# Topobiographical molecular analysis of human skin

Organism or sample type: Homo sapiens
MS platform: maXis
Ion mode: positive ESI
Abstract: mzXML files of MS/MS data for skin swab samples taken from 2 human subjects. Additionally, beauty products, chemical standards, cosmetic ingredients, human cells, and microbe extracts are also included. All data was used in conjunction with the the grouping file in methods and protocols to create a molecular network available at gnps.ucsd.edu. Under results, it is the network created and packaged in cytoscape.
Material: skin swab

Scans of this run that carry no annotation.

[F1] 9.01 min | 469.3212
175.014	100
455.322	21
315.170	16
176.016	13
193.024	8
172.113	5
456.320	5
365.127	4
329.183	4
177.126	4

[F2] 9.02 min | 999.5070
337.102	100
338.105	24
685.436	20
687.453	5
577.362	5
664.451	5
339.105	4
686.439	4
442.301	4
365.143	3

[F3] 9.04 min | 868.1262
231.195	100
173.150	97
365.134	94
337.100	82
115.111	81
366.145	65
233.079	56
195.145	47
117.089	46
433.322	46

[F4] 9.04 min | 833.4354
365.134	100
366.137	29
441.298	18
367.135	10
337.106	6
470.349	6
471.351	5
105.034	5
685.469	5
255.299	4

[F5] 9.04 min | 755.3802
337.103	100
338.106	21
365.136	11
441.298	5
621.439	5
366.133	4
231.193	3
752.638	3
149.056	3
315.169	3

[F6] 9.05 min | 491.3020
175.013	100
223.172	73
251.160	70
149.024	62
151.045	62
132.101	59
227.128	59
315.165	59
337.158	59
165.064	57

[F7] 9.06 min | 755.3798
337.103	100
338.103	26
365.133	13
441.292	10
261.110	5
519.360	5
339.107	5
335.131	3
335.874	3
227.191	3

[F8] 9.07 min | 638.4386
635.488	100
635.990	95
636.491	40
627.475	18
626.975	13
173.151	12
115.109	11
629.454	8
231.191	7
298.738	7

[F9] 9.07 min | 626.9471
623.437	100
173.152	50
624.439	32
231.193	29
115.109	27
241.201	25
233.174	21
175.130	20
311.280	20
356.785	20

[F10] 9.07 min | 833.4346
365.134	100
366.134	34
519.363	19
367.137	10
520.369	10
337.100	5
470.345	5
831.610	4
381.104	3
366.206	3

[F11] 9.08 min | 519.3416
477.306	100
363.167	56
331.197	48
105.033	47
176.803	44
479.307	44
383.250	42
377.190	41
145.117	39
243.106	39

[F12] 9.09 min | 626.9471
623.440	100
173.152	95
117.088	47
327.756	44
115.109	44
231.194	43
298.739	43
233.172	42
624.440	37
624.795	31

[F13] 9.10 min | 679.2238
365.133	100
337.103	49
366.137	38
338.108	17
261.106	16
327.075	13
663.452	11
439.200	9
383.138	8
440.201	7

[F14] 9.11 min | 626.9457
173.153	100
269.715	45
231.195	34
115.111	30
327.757	29
117.091	26
623.442	25
624.794	25
175.129	24
233.173	23

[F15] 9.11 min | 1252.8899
115.108	100
343.094	94
173.153	91
129.050	76
118.097	74
135.000	74
117.089	71
232.202	71
1250.909	71
614.744	68

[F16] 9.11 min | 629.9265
627.475	100
173.152	84
626.972	58
627.978	42
115.110	40
298.738	37
231.193	35
347.275	30
269.716	28
117.090	23

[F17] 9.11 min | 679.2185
365.134	100
337.104	48
366.139	29
261.106	16
338.105	8
383.141	6
621.433	5
283.257	5
339.108	4
251.042	4

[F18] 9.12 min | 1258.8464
1255.964	100
1254.948	95
1253.946	63
1256.949	30
621.428	24
1025.151	17
116.120	17
206.127	17
245.140	17
273.023	17

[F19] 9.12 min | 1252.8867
173.153	100
115.110	79
337.101	48
365.132	47
117.090	33
233.174	33
249.206	33
993.634	33
517.034	32
200.140	30

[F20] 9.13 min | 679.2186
365.135	100
337.103	52
366.136	41
338.104	20
383.140	8
663.456	6
664.454	5
439.204	4
495.260	4
367.136	4

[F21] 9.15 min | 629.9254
173.150	100
627.479	70
626.979	69
231.191	41
341.266	39
115.110	37
233.174	37
298.739	29
613.466	26
243.175	23

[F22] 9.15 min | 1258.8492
1254.951	100
1255.942	56
1253.952	40
1256.931	32
231.195	29
780.110	23
841.731	21
1256.875	21
207.174	20
173.150	20

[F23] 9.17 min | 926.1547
922.010	100
231.194	27
337.105	25
922.745	22
365.136	21
117.091	20
923.762	20
309.277	20
922.410	20
173.152	19

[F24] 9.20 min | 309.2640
109.103	100
111.087	96
95.080	88
137.097	88
149.126	76

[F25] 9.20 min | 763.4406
449.359	100
337.104	61
450.361	32
338.107	13
761.631	10
261.104	9
421.231	7
209.115	6
451.370	6
453.307	6

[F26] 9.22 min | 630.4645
341.268	100
613.468	59
614.472	28
342.270	24
255.193	18
487.322	17
111.043	16
283.260	15
337.104	14
343.176	14

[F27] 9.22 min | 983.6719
335.217	100
671.486	67
685.466	47
686.474	45
295.221	29
672.481	27
305.207	26
979.759	24
365.127	23
95.086	22

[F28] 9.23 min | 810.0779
365.134	100
366.138	46
173.154	31
283.261	31
115.112	25
117.090	22
801.117	17
227.199	16
338.103	16
233.174	15

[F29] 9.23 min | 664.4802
365.133	100
269.245	29
366.140	27
117.091	27
656.493	20
231.191	16
655.989	15
284.264	14
658.466	14
115.111	12

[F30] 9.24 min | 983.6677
671.482	100
685.467	69
672.485	65
335.217	60
979.767	53
337.104	42
978.751	35
375.247	29
305.209	26
365.135	25

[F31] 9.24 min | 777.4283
177.090	100
418.187	93
399.169	77
417.182	68
497.149	59
365.141	48
315.123	46
337.100	45
261.117	43
123.041	37

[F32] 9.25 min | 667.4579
664.510	100
665.009	91
665.514	37
658.478	18
665.564	17
655.994	16
231.196	15
656.497	13
115.074	12
657.001	12

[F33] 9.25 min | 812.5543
809.615	100
365.134	97
810.113	72
327.253	55
173.151	52
810.620	45
366.137	40
233.173	22
810.756	21
117.089	21

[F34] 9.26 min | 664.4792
365.136	100
656.495	74
655.997	64
117.090	47
115.110	46
173.153	44
337.104	36
658.479	30
366.135	25
657.499	24

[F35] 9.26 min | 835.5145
365.136	100
337.102	69
833.555	48
565.370	46
832.600	46
710.412	45
563.365	44
309.279	43
121.097	40
338.104	38

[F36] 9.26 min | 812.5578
809.617	100
810.119	95
365.133	70
810.612	64
366.137	33
115.110	17
173.151	17
337.104	16
233.172	13
541.373	12

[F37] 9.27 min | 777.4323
417.185	100
337.104	69
445.123	49
261.109	38
377.194	36
105.034	35
205.080	34
378.195	30
635.457	27
285.008	26

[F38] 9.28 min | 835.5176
365.135	100
832.599	55
832.650	46
563.352	45
564.351	45
709.416	45
337.099	40
173.078	39
309.293	39
282.166	37

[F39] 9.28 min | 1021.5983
749.444	100
895.497	62
896.500	61
695.390	54
1018.710	48
1019.729	45
111.043	43
1017.646	33
575.269	32
266.211	30

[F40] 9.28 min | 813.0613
810.118	100
365.133	75
809.615	65
810.619	55
811.116	23
115.110	23
117.092	20
173.152	20
366.140	18
231.196	13

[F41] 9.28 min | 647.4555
337.103	100
365.138	16
283.264	16
644.483	13
645.491	12
644.578	12
645.589	12
644.797	11
645.458	11
338.108	10

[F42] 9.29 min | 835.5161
709.415	100
563.357	80
831.595	76
337.104	70
365.130	66
495.290	64
833.613	58
437.198	48
710.430	40
564.356	39

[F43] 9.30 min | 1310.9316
231.192	100
687.499	88
173.154	82
115.110	76
365.137	76
377.216	76
270.863	73
117.087	70
705.477	70
816.423	70

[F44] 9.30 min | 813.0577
810.116	100
810.617	93
809.617	57
365.135	45
811.122	32
173.153	18
366.139	16
117.090	13
233.177	12
115.112	10

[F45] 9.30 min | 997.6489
685.461	100
335.220	54
686.476	31
994.741	30
375.254	26
993.741	24
336.220	22
365.134	22
337.103	20
994.217	19

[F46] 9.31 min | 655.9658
173.152	100
231.195	56
115.110	53
269.716	40
117.089	33
338.110	30
175.130	29
291.218	24
272.194	22
328.258	19

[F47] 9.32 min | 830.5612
828.129	100
687.429	91
341.267	87
814.579	84
129.053	81
365.130	80
709.409	80
813.574	75
111.042	68
826.677	61

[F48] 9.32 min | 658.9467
655.996	100
173.151	89
231.194	81
656.500	69
298.738	52
233.173	49
272.194	42
117.089	34
269.722	30
327.763	30

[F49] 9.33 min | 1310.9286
115.111	100
117.091	77
365.132	66
983.716	61
984.702	56
671.483	52
647.815	42
692.393	40
497.312	39
858.862	39

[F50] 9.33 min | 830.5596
341.265	100
541.371	66
813.578	64
129.053	60
709.407	58
111.043	55
101.060	52
687.434	48
309.272	44
327.253	44

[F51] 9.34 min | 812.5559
810.116	100
809.616	78
810.616	59
173.152	14
115.110	13
365.133	13
175.131	9
366.137	9
117.090	9
231.196	8

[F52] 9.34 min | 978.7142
671.486	100
335.217	77
685.463	69
295.225	52
105.068	47
277.211	42
672.490	42
355.279	41
631.495	38
337.103	35

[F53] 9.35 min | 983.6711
671.479	100
335.216	89
685.461	67
980.774	62
979.762	50
672.492	41
365.138	29
650.510	28
686.468	27
981.772	24

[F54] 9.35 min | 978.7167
277.214	100
685.463	73
335.220	46
95.086	46
631.495	40
671.482	39
649.516	35
295.230	32
121.099	31
617.301	30

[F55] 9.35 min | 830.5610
813.570	100
709.414	91
129.055	79
111.043	76
814.576	65
269.717	63
563.352	63
341.265	62
201.108	51
687.426	51

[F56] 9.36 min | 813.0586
810.115	100
809.614	73
810.619	64
811.117	31
173.152	30
115.110	27
117.090	15
365.130	14
810.223	6
801.597	6

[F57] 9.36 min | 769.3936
337.103	100
338.107	23
767.614	19
173.153	10
669.955	10
339.108	8
365.142	7
323.290	7
351.184	7
299.235	6

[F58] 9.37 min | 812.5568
809.614	100
810.116	88
810.617	62
173.153	18
365.136	11
231.194	9
117.090	8
233.172	7
115.109	6
159.134	5

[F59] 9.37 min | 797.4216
365.134	100
366.137	30
173.150	23
231.200	18
793.693	18
115.111	17
795.621	17
794.507	16
795.120	16
291.221	14

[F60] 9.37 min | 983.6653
335.217	100
671.485	75
979.766	57
685.468	53
980.768	41
978.763	41
607.445	39
336.223	29
687.478	29
643.425	26

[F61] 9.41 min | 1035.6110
909.521	100
129.054	77
217.084	75
764.449	71
691.510	63
709.414	63
521.231	62
563.352	58
206.882	52
121.064	48

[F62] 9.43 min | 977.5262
599.277	100
617.293	87
975.719	76
527.226	67
177.090	55
135.116	48
277.207	44
121.097	42
974.709	40
105.032	38

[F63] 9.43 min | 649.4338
337.102	100
338.108	24
149.058	7
173.148	7
255.225	7
261.113	7
297.281	7
646.599	6
295.193	5
377.210	5

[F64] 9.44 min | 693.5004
691.507	100
255.231	84
691.597	59
365.132	56
337.100	51
115.110	49
685.509	39
381.107	30
173.154	29
690.623	27

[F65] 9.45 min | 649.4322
337.102	100
338.105	18
261.107	13
646.523	7
255.236	7
277.930	6
361.232	6
231.211	5
561.442	5
395.317	5

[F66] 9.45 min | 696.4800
694.031	100
693.527	94
694.530	58
685.014	24
173.152	21
115.110	15
337.102	14
175.132	13
117.089	11
685.518	10

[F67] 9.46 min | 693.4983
691.510	100
685.017	87
117.088	77
255.228	57
685.523	56
173.152	50
269.715	46
115.074	45
691.550	41
366.135	36

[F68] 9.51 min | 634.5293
255.230	100
337.105	40
365.139	18
227.193	17
261.100	17
241.222	15
283.258	13
256.240	12
618.531	12
631.440	12

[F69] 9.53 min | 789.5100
786.590	100
787.593	95
337.103	80
505.277	55
311.292	51
617.397	51
207.098	50
215.071	48
338.106	43
279.085	42

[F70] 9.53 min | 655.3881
338.107	100
337.102	87
653.540	35
281.249	32
313.296	29
177.090	27
309.281	25
312.297	24
652.458	22
651.519	20

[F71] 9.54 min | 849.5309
283.264	100
723.428	51
337.105	49
698.493	43
284.265	36
319.880	36
365.140	36
845.613	34
338.104	32
577.365	29

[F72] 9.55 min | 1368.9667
173.154	100
184.880	54
162.130	52
333.165	52
465.245	50
525.390	50
117.091	48
282.938	48
369.796	48
565.860	48

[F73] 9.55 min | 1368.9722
365.128	100
783.661	97
850.503	91
115.112	73
341.266	73
732.454	73
173.154	71
1036.673	71
174.159	68
307.273	68

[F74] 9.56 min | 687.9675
685.517	100
685.018	80
173.152	66
231.193	56
269.716	34
298.740	29
227.200	26
686.023	24
117.090	23
272.196	19

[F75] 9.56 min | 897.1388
365.135	100
117.089	82
173.152	73
115.113	58
233.172	54
698.983	53
894.752	42
233.206	38
893.619	38
217.076	37

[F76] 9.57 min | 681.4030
365.134	100
337.101	44
366.138	33
338.106	14
173.152	8
117.089	7
678.509	7
115.111	6
233.172	5
679.002	4

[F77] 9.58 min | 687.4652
685.016	100
173.152	46
685.516	42
115.111	31
289.231	31
301.213	26
270.722	24
231.192	22
233.170	22
298.738	17

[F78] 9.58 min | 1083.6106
545.235	100
177.087	81
365.126	64
745.340	62
1081.815	60
1079.787	55
707.467	51
141.110	49
599.281	49
1005.758	49

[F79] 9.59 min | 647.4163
337.101	100
255.229	12
338.110	12
213.072	9
261.104	8
214.075	8
365.141	7
149.059	7
185.077	6
392.914	5

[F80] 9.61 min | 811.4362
365.133	100
366.137	30
283.258	11
809.633	9
808.695	8
367.137	7
337.106	6
801.589	6
231.195	6
469.324	5

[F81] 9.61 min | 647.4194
337.103	100
338.103	23
255.230	18
365.132	15
587.461	14
213.076	13
455.350	12
307.191	11
291.719	11
644.490	10

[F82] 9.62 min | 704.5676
365.133	100
366.136	18
261.106	15
281.244	8
163.075	6
105.033	5
701.530	4
311.256	4
302.206	4
119.113	3

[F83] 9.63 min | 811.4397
365.136	100
809.644	27
366.139	23
808.691	20
173.152	15
328.252	11
367.141	10
107.966	8
298.748	7
447.344	7

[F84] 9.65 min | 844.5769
341.266	100
827.587	68
129.052	64
828.579	61
215.123	56
555.390	54
841.127	52
101.060	51
111.043	46
365.145	45

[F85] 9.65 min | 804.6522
281.245	100
283.260	82
802.588	55
337.099	52
587.461	39
249.186	34
283.299	32
447.316	32
121.099	31
163.078	31

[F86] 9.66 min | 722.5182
283.259	100
337.108	61
720.634	56
117.091	43
381.111	41
599.279	40
115.111	36
233.176	36
719.608	35
720.532	34

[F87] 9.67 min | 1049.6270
365.136	100
1046.798	100
1045.722	83
341.265	62
923.536	59
1046.738	57
1047.705	57
313.153	53
115.079	52
197.111	47

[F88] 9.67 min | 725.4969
723.052	100
722.555	80
365.135	51
337.100	43
723.559	43
722.321	40
117.090	24
381.108	21
723.324	16
685.439	15

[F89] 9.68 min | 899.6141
897.181	100
897.682	97
896.678	88
173.152	36
115.112	29
231.194	29
233.171	26
117.090	20
365.137	16
337.102	16

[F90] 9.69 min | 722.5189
173.152	100
714.029	89
283.261	79
231.194	66
233.171	62
718.609	55
115.109	43
116.113	41
720.557	39
399.170	38

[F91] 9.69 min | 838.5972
231.194	100
117.091	76
836.715	61
365.131	59
173.154	58
337.100	50
835.713	50
115.110	47
269.248	45
175.133	41

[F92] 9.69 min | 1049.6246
924.543	100
1046.709	79
710.411	73
261.110	67
709.417	67
365.138	65
509.315	65
256.963	56
134.101	54
197.125	52

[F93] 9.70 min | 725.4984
723.057	100
722.553	68
723.556	46
173.153	16
117.090	13
115.112	9
714.038	8
337.100	8
365.133	7
722.323	7

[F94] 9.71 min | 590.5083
255.230	100
283.265	38
227.198	29
241.211	27
256.234	19
199.169	18
284.264	14
573.511	13
574.529	13
262.120	12

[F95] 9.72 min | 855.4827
337.103	100
312.294	53
853.650	48
533.377	44
853.720	42
852.571	37
545.227	34
173.152	33
728.013	33
853.948	33

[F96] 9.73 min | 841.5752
839.138	100
838.634	86
839.646	85
173.155	29
337.106	27
117.090	21
341.269	20
115.110	14
233.172	12
231.197	12

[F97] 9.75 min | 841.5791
838.636	100
839.137	86
839.644	75
173.152	30
365.140	29
115.111	28
175.131	23
117.090	21
337.104	17
541.116	15

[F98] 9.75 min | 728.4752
725.531	100
726.035	59
725.029	55
726.532	20
173.152	8
337.102	7
717.022	6
716.508	5
115.110	4
301.723	4

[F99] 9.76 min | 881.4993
365.136	100
269.250	49
691.493	44
727.508	37
105.032	36
115.109	36
177.090	35
141.112	32
231.194	32
259.141	30

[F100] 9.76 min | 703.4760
365.134	100
163.075	14
269.248	13
309.277	12
366.134	11
343.158	8
105.031	7
117.090	7
297.277	7
327.140	6
